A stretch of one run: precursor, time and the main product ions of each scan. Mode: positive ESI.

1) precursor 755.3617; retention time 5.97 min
abundant [> 50 %]: [753.4976]
less abundant [10–50 %]: [253.1919 693.3466 695.3319 753.3723]
low abundance [≤ 10 %]: [185.1338 635.3098 636.2961 696.3209 751.3654]

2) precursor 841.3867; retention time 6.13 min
abundant [> 50 %]: [841.3802]
less abundant [10–50 %]: [779.3688 781.3723 839.4042]
low abundance [≤ 10 %]: [89.0604 177.1137 185.1312 279.2099 722.3458 782.3587]

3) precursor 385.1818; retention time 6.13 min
abundant [> 50 %]: [385.1774]
less abundant [10–50 %]: [383.2734]
low abundance [≤ 10 %]: [119.0849 133.0637 149.0953 188.1053 206.1964 321.1897 372.3117 380.9302]

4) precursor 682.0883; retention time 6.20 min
abundant [> 50 %]: [177.1138 682.0961]
less abundant [10–50 %]: [89.0589 124.0808 133.0858 247.2043 291.2295 451.2453 680.0962 680.4348]

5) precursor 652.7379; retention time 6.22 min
abundant [> 50 %]: [89.0597 133.0876 652.7339]
less abundant [10–50 %]: [155.1004 166.0912 177.1086 188.1019 221.1406 247.2066 650.7508]

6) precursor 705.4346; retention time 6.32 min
abundant [> 50 %]: [702.9471 703.4474]
less abundant [10–50 %]: [89.0593 133.0856 177.1133 221.1392 291.2346 451.2303 694.4285]
low abundance [≤ 10 %]: [247.2071]

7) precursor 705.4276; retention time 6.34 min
abundant [> 50 %]: [705.4244]
less abundant [10–50 %]: [89.0590 133.0848 177.1124 702.9450 703.4500]
low abundance [≤ 10 %]: [166.0907 221.1387 247.2065 694.4320]

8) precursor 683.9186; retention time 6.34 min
abundant [> 50 %]: [683.9117]
less abundant [10–50 %]: [89.0589 133.0842 177.1129 680.9333 681.4363 681.9366]
low abundance [≤ 10 %]: [221.1414 291.2312 672.4162]

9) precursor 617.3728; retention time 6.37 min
abundant [> 50 %]: [617.3702]
less abundant [10–50 %]: [245.9365 246.9204 269.9377 393.9697 477.9902 540.0042 558.0159 614.8928 615.3935]

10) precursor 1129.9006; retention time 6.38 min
abundant [> 50 %]: [359.2949]
less abundant [10–50 %]: [341.2839 360.2972 753.6046 754.6058]
low abundance [≤ 10 %]: [195.1397 323.2745 735.5952 736.5936 755.6042]

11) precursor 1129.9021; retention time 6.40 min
abundant [> 50 %]: [359.2946]
less abundant [10–50 %]: [360.2986 753.6038 754.6047]
low abundance [≤ 10 %]: [163.1476 195.1372 249.1896 341.2829 735.5912 755.6251]

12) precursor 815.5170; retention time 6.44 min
abundant [> 50 %]: [815.5139]
low abundance [≤ 10 %]: [89.0598 133.0858 184.0723 188.1057 729.4045 811.4146 811.5546 812.5701 812.9990]

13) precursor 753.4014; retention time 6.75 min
abundant [> 50 %]: [751.5167 753.4083]
less abundant [10–50 %]: [571.3715 573.3308 633.3557 693.3766 750.4642 751.4189]
low abundance [≤ 10 %]: [321.2346 453.2845]

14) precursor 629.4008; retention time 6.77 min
abundant [> 50 %]: [629.3971]
less abundant [10–50 %]: [133.0847 177.1121 291.2281 625.6010 626.9177]
low abundance [≤ 10 %]: [85.1003 261.2274 593.3765 626.3633]

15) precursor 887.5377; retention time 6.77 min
abundant [> 50 %]: [887.5430]
less abundant [10–50 %]: [187.1097 507.3098 756.3742 827.4531 833.5087 875.1537 883.5953 884.5745 885.5312]

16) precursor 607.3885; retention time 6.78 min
abundant [> 50 %]: [607.3839]
less abundant [10–50 %]: [89.0589 125.1306 133.0857 177.1123 596.4082 604.0379 604.9041 605.4111 605.4431]

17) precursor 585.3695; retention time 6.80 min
abundant [> 50 %]: [585.3724]
less abundant [10–50 %]: [177.1150 582.3292 582.8802 583.3453]
low abundance [≤ 10 %]: [133.0871 223.1240 522.3107 574.8859 583.1036]

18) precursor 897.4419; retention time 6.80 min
abundant [> 50 %]: [897.4492]
less abundant [10–50 %]: [131.0833 477.3013 777.4074 837.4271 893.4965 895.4516 895.5876]
low abundance [≤ 10 %]: [657.3562 894.5798]

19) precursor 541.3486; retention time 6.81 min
abundant [> 50 %]: [541.3469]
less abundant [10–50 %]: [89.0589 133.0868]
low abundance [≤ 10 %]: [155.0986 177.1099 439.2453 530.3560 530.8568 538.8693 539.3743]

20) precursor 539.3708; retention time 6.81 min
abundant [> 50 %]: [89.0601 133.0834 177.1112 530.3617 530.8600]
less abundant [10–50 %]: [166.0881 188.1028 289.1605 345.2449 439.2546]

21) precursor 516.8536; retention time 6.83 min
abundant [> 50 %]: [89.0588 133.0852 417.2387 516.8492]
less abundant [10–50 %]: [155.1019 166.0897 221.1383 417.7433 508.3456 508.8474]

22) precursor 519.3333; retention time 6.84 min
abundant [> 50 %]: [519.3332]
less abundant [10–50 %]: [166.0894]
low abundance [≤ 10 %]: [89.0569 133.0861 177.1110 210.1179 417.2399 508.3420 516.8696 517.3555]

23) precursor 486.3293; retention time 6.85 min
abundant [> 50 %]: [89.0579 133.0872]
less abundant [10–50 %]: [85.0995 97.1015 124.0809 166.0925 177.1080 188.1031 255.2296 384.2267]

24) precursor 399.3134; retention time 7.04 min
abundant [> 50 %]: [399.3075]
low abundance [≤ 10 %]: [133.0861 169.0212 193.0580 223.1019 284.2929 299.2775 311.2966 337.1959 346.7398]

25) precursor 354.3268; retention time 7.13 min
abundant [> 50 %]: [331.3048 354.3232]
less abundant [10–50 %]: [77.0037 131.0888 149.0983 277.2906 313.2924 332.3026 349.3138 352.2133]

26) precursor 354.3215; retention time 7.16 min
abundant [> 50 %]: [331.3034 338.3445]
less abundant [10–50 %]: [77.0063 117.0683 133.1033 236.2138 295.2794 313.2907 332.3082 354.3178]

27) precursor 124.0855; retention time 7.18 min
abundant [> 50 %]: [124.0861]
low abundance [≤ 10 %]: [80.0567 83.0562 84.0434 107.0591]

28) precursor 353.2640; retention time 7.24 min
abundant [> 50 %]: [331.3014]
less abundant [10–50 %]: [79.0192 90.0524 117.0709 131.0892 148.0875 313.2937 332.3127 349.3130]
low abundance [≤ 10 %]: [235.2145]

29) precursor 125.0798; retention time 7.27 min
abundant [> 50 %]: [83.0593 85.0425]

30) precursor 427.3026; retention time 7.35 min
abundant [> 50 %]: [427.3051]
less abundant [10–50 %]: [166.0883]
low abundance [≤ 10 %]: [95.0859 120.0755 135.1205 201.1674 263.2322 267.1862 318.2078 425.2714]

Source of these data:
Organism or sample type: Homo sapiens
Acquired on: maXis impact HD
Method: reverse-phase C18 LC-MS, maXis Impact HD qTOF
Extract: 90% ethanol-water
Material: stool (fecal swab)
Project: American Gut Phase 1 - Metabolomics
